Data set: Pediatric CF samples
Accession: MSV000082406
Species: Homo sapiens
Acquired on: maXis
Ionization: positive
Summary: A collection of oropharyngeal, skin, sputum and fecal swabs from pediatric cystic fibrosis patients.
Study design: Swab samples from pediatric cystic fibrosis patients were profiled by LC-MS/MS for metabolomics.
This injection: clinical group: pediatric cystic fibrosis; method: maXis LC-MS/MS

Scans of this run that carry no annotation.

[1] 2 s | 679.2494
- >33%: 337.1033	365.1339
- 8-33%: 338.1029	366.1375

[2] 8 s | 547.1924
- >33%: 337.1025
- 8-33%: 233.0768	338.1067
- <8%: 234.0848	339.1088

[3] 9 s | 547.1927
- >33%: 337.1019
- 8-33%: 233.0735	338.1050

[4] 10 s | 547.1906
- >33%: 337.1029
- 8-33%: 233.0771	338.1043
- <8%: 234.0789

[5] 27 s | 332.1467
- >33%: 105.0291	149.0558
- 8-33%: 150.0591
- <8%: 106.0328

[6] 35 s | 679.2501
- >33%: 337.1019	365.1333
- 8-33%: 338.1061	366.1366
- <8%: 367.1403

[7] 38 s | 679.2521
- >33%: 337.1024	365.1335
- 8-33%: 338.1060	366.1366
- <8%: 367.1395

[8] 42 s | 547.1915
- >33%: 337.1027
- 8-33%: 233.0761	338.1048

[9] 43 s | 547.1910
- >33%: 337.1032
- 8-33%: 233.0779	338.1049
- <8%: 339.1067

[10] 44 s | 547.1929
- >33%: 337.1025
- 8-33%: 233.0741	338.1076

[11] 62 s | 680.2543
- >33%: 337.1029	365.1344
- 8-33%: 338.1070	366.1368

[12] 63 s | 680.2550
- >33%: 337.1031	365.1350
- 8-33%: 338.1047	366.1357
- <8%: 243.0957	367.1378

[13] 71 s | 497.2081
- >33%: 337.1041
- 8-33%: 105.0657	125.0200	316.9186	338.1029
- <8%: 136.0707	137.0525	157.0485	163.0693	164.9295	168.0690	203.0243	243.1010	253.0459	261.1018	290.0587	291.0349	305.1343	383.2246	401.3812	445.1799	481.8933

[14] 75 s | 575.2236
- >33%: 261.1082	337.1031	365.1350
- 8-33%: 233.0770	335.8981	338.1021	365.2807	366.1400	367.1464
- <8%: 229.1514	234.0802	262.0997	276.2366	288.8575	301.0565	325.0929	371.0783	373.0753	419.2423	470.0490

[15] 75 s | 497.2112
- >33%: 337.1010
- 8-33%: 95.0848	338.1085	365.1302
- <8%: 160.9891	164.9276	183.1103	185.0787	189.0859	208.9605	233.1156	237.1143	261.1124	286.9280	290.1530	337.2896	341.0839	355.9193	368.9442	396.9052	407.0426	415.1221

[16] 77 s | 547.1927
- >33%: 337.1027
- 8-33%: 233.0759	338.1070
- <8%: 234.0813

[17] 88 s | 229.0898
- >33%: 105.0282	149.0580
- 8-33%: 106.0331	197.0134	199.0421
- <8%: 84.9569	106.0586	109.0590	121.0258	124.0793	150.0607	152.0190	154.9673	182.0205	183.9112	186.0957	190.9418	193.0381	194.0702	201.0937	215.0206	219.1036

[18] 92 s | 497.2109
- >33%: 337.1039
- 8-33%: 338.1106	365.1244
- <8%: 160.9875	184.0855	195.0277	201.0526	258.1421	261.0006	275.0730	275.1545	304.9619	316.9264	334.2363	344.1738	346.9706	356.8245	366.1377	368.9932	371.0942	407.1822	488.8856

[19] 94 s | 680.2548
- >33%: 337.1021	365.1326
- 8-33%: 338.1052	366.1400
- <8%: 367.1396

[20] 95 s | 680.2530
- >33%: 337.1028	365.1330
- 8-33%: 338.1094	366.1365

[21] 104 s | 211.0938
- >33%: 105.0291
- 8-33%: 77.0333	105.0496	106.0338	136.0441	190.9516
- <8%: 107.9643	118.9193	132.9020	145.0114	149.0580	161.0066	163.0261	181.0383

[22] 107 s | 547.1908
- >33%: 337.1034
- 8-33%: 233.0737	338.1046

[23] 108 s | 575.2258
- >33%: 261.1053	337.1053	365.1315
- 8-33%: 261.1411	338.1064	339.1024	366.1342
- <8%: 91.0374	233.0781	234.9507	248.0837	257.0184	262.1165	277.1796	306.1512	377.9668	399.7969	442.9400	446.8132	463.2158	470.9507	475.1438

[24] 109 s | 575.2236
- >33%: 261.1055	337.1040	365.1359
- 8-33%: 338.1092	366.1353
- <8%: 233.0697	244.0973	262.0776	302.8811	323.0666	326.0184	326.9791	338.0808	347.1172	367.1434	373.0480	391.9831	407.0039	413.2632	434.0266	454.9199	493.0988

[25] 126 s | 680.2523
- >33%: 337.1027	365.1339
- 8-33%: 338.1054	366.1357

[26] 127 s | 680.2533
- >33%: 337.1013	365.1338
- 8-33%: 366.1381
- <8%: 338.1070	367.1432

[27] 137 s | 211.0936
- >33%: 105.0299
- 8-33%: 77.0358	132.0775	149.0556
- <8%: 106.0346	134.0118	136.9206	154.9798	178.9977	187.9902	199.0396	199.0551

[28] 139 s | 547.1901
- >33%: 337.1018
- 8-33%: 233.0752	338.1039

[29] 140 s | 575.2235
- >33%: 261.1046	337.1023	338.1060	365.1337	366.1396
- 8-33%: 262.1047	263.0153	299.9214	355.0230	358.8708	367.1383	417.1391	419.0146
- <8%: 105.0302	233.0766	339.2374	354.9169	357.2401	370.9700	392.8106	417.0907	456.7999

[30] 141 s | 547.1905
- >33%: 337.1023
- 8-33%: 233.0761	338.1097
- <8%: 339.1089

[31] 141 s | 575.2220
- >33%: 337.1002	365.1345
- 8-33%: 233.0767	261.1042	338.1023	366.1400
- <8%: 141.0481	149.0624	239.8815	261.1368	284.8690	335.2434	352.9820	367.0904	367.1439	381.9159	416.7824	418.1097	423.3770	430.9892	443.0685	450.7746

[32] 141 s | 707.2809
- >33%: 365.1328	366.1351
- 8-33%: 365.1904
- <8%: 233.0782	234.0823	236.0559	261.1052	287.9986	337.1437	412.0428	456.1917	458.7373	472.8975	492.8174	523.1273	532.9070	534.0301	557.4277	574.9150	590.9869	616.0305	643.9808

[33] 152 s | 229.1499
- >33%: 105.0287	149.0580
- 8-33%: 95.0445	107.0488	119.0120	178.9998	197.0068	215.0184
- <8%: 77.0345	116.0651	130.9758	154.9371	160.9837	163.0197	167.9550	190.9634	194.0555	201.0164	229.1534

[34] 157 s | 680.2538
- >33%: 337.1037	365.1333
- 8-33%: 338.1073	366.1375
- <8%: 367.1436

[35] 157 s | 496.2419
- >33%: 337.1022	338.1049
- 8-33%: 101.0650	153.1357	185.0746	189.0833	217.0757	293.0750
- <8%: 136.1113	160.0881	171.0677	209.1055	246.1560	252.9152	365.1334	379.8175	409.0468	415.1230	419.9477	428.6688	440.3292	493.1765

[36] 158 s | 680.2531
- >33%: 337.1019	365.1335
- 8-33%: 366.1349
- <8%: 338.1052

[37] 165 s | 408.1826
- >33%: 167.0670
- 8-33%: 149.0521	167.1041	168.0701	211.0842
- <8%: 102.0478	109.0713	147.0739	154.9393	163.0734	179.0986	183.1136	184.1007	193.0786	195.0545	217.0334	223.0695	278.0894	296.1276	298.1149	319.0092	408.1823

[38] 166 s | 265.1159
- >33%: 84.0389	91.0494
- 8-33%: 130.0441	131.0491
- <8%: 104.0475	105.0283	108.0383	110.9756	119.0499	120.0769	122.0224	124.0695	127.8859	131.0807	133.0715	149.0846	151.1042	165.0220	180.0652	189.0385	205.1721	215.0685

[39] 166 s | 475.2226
- >33%: 144.0769
- 8-33%: 145.0796	206.0876	218.0697	263.0646	277.0802
- <8%: 124.0386	155.0742	158.9896	180.1120	184.1092	204.0624	235.0594	237.0993	249.0301	275.0418	285.0676	297.1206	297.9523	303.0721	343.2462	452.2374

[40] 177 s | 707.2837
- >33%: 365.1348
- 8-33%: 287.0943	366.1384
- <8%: 123.0467	153.0519	184.0735	248.1075	281.1496	307.0320	409.1485	445.1817	470.2207	507.5652	704.3486

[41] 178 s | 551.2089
- >33%: 287.0967
- 8-33%: 270.0709	288.1002	337.1061	338.1042	365.1349
- <8%: 123.0530	130.0465	144.1176	152.0277	159.0387	162.0543	239.1265	241.1378	242.0810	251.1263	277.0828	289.1273	297.0912	337.0682	339.1166	346.6790

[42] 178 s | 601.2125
- >33%: 287.0967	337.1010
- 8-33%: 270.0654	285.1658	288.1001
- <8%: 123.0517	169.0574	243.0304	249.1117	279.1135	284.1510	286.1672	293.0569	322.1205	338.1062	365.1334	366.1399	367.1132	393.1197	396.1304	526.2797

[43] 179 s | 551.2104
- >33%: 287.0971	337.1041
- 8-33%: 130.0470	190.0258	201.1237	213.0296	237.0970	237.1292	238.0955	239.1235	244.1066	249.1201	253.1131	265.1126	270.0701	282.0497	300.1569	303.2112	337.1347	338.1064	365.1414	436.9205

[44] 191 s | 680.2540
- >33%: 337.1024	365.1342
- 8-33%: 338.1042	366.1378

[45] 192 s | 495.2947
- >33%: 466.2650	495.2958
- 8-33%: 112.1059	155.1157	213.0871	225.0874	226.0918	271.0935	283.1470	337.1054	350.1750	407.2350	421.2094	438.2367	452.2552	467.2794	478.2650	479.2369
- <8%: 129.1328	267.1145	267.1566	331.2109

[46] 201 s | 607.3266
- >33%: 267.1541	365.1324
- 8-33%: 166.0451	229.1180	265.1352	293.0505	293.1348	295.0889	295.1504	337.1032	366.1338	505.3015
- <8%: 207.0900	219.1456	268.1457	291.1158	297.1673	305.0779	338.1041	345.1150	365.1945	471.2114

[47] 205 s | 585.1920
- >33%: 337.1017	583.2932
- 8-33%: 193.0828	211.1008	225.1037	267.1578	268.1575	338.1058	339.1130	339.1733	567.3013
- <8%: 194.0810	249.1106	269.1604	271.0440	325.1579	387.1078	474.7406	476.7186	479.8023	569.1871	576.2642

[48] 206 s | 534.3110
- >33%: 103.0344	133.0823	195.0961	337.1010
- 8-33%: 87.0364	89.0552	103.0735	137.0589	147.0640	155.0681	163.0712	167.0676	169.0930	175.0933	177.1076	192.0306	217.0879	249.1098	280.1432	299.1532	365.1462	517.2908

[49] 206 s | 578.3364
- >33%: 149.0561	267.1546	337.1051
- 8-33%: 209.1513	227.1664	265.1392	267.1245	338.1078	357.1234	365.1307	366.1307	417.1488
- <8%: 150.0614	177.1030	207.0532	261.1085	262.1079	282.0540	302.1415	420.6734	441.1794	457.2675

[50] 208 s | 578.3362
- >33%: 265.1383	337.1034	365.1350
- 8-33%: 133.0837	149.0557	261.1023	267.1524	321.1261	338.1106	353.1853	367.1396	575.2093	576.2136
- <8%: 158.0059	177.1131	200.1547	217.0663	263.1209	269.1288	302.0616	351.1661	397.0623

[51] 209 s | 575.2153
- >33%: 337.1042	365.1324	575.2107
- 8-33%: 103.0340	129.0979	149.0552	181.0447	233.0763	250.1201	261.1058	265.1446	338.1081	366.1387
- <8%: 105.0605	109.0622	171.0731	197.0697	226.1067	251.1125	262.1100	263.0892	307.1547

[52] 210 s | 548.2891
- >33%: 337.1024
- 8-33%: 233.0732	338.1057
- <8%: 84.0743	89.0590	96.0751	103.0336	110.0662	130.0469	147.0608	188.0678	199.0666	201.1200	241.0825	285.0774	287.1030	294.1364	307.1531	376.6712	379.0869	383.1489	460.2599

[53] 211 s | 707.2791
- >33%: 365.1341
- 8-33%: 181.0479	366.1345
- <8%: 182.0557	182.0817	185.0927	199.0573	247.1321	249.1115	280.1140	321.0670	337.1010	343.1129	367.1417	371.1355	380.2298	648.9002

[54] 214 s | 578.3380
- >33%: 267.1539
- 8-33%: 268.1604	337.1024	575.2098
- <8%: 338.1062	365.1368	576.2147

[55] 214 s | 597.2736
- >33%: 217.1193	249.1082	337.1039	597.2684
- 8-33%: 91.0453	95.0438	136.0723	193.1167	197.0816	211.1362	225.1109	235.1327	267.1576	268.1603	283.1419	337.0208	351.1736	353.1965	354.1760	355.2041	365.1427	539.2603

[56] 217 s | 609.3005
- >33%: 267.1539
- 8-33%: 268.1572	365.1320
- <8%: 249.1131	337.1031	366.1519

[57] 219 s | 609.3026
- >33%: 267.1526	293.1350	337.1013	365.1332
- 8-33%: 181.0485	265.1327	268.1559	294.1324	295.1473	295.1890	296.1516	304.0721	366.1390
- <8%: 197.1067	251.9511	253.1412	279.1483	284.1274	295.0061	297.1232	369.2227	385.0996

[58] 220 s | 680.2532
- >33%: 337.1031	365.1339
- 8-33%: 366.1364
- <8%: 338.1061	367.1418

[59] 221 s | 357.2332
- >33%: 105.0291	163.0732
- 8-33%: 215.0203
- <8%: 133.0817	137.0583	149.0551	153.0503	153.0884	157.0972	163.1127	167.0629	175.1060	177.1074	179.1009	192.0708	197.0059	198.0609	204.0913	251.0894	256.0510	315.0525	355.2896

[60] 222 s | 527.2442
- >33%: 181.0461	527.2435
- 8-33%: 107.0792	219.1002	319.0808	325.0992	343.1073
- <8%: 79.0547	130.0837	149.0534	166.0820	173.0797	196.0359	220.1055	225.0639	245.0639	263.0799	267.0495	273.1054	317.0820	360.1487	381.1806

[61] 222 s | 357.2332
- >33%: 105.0293	163.0713
- 8-33%: 197.0097	215.0179	229.0400	355.2798
- <8%: 110.0697	121.0292	133.0783	145.0972	164.0813	177.0876	181.0414	183.0686	183.1205	193.1643	203.0375	219.0190	247.0545	259.1105	319.0822	321.0293

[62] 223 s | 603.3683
- >33%: 143.1143	171.1084	254.1478	323.1643	341.1785	365.1353
- 8-33%: 136.0682	144.1180	163.0704	173.1205	201.1155	223.1308	237.1171	245.1815	261.1047	293.1405	296.1588	338.1075	359.1895	437.2393	454.2656	472.2775

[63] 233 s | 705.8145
- >33%: 365.1331
- 8-33%: 163.0698	366.1360
- <8%: 176.1170	182.0759	193.0808	201.1270	203.0993	208.0987	337.0947	365.0866	367.1507	464.2191	475.2211	509.1526	517.2080	521.1603	550.7943	601.2740	617.6260	702.4011	703.3735
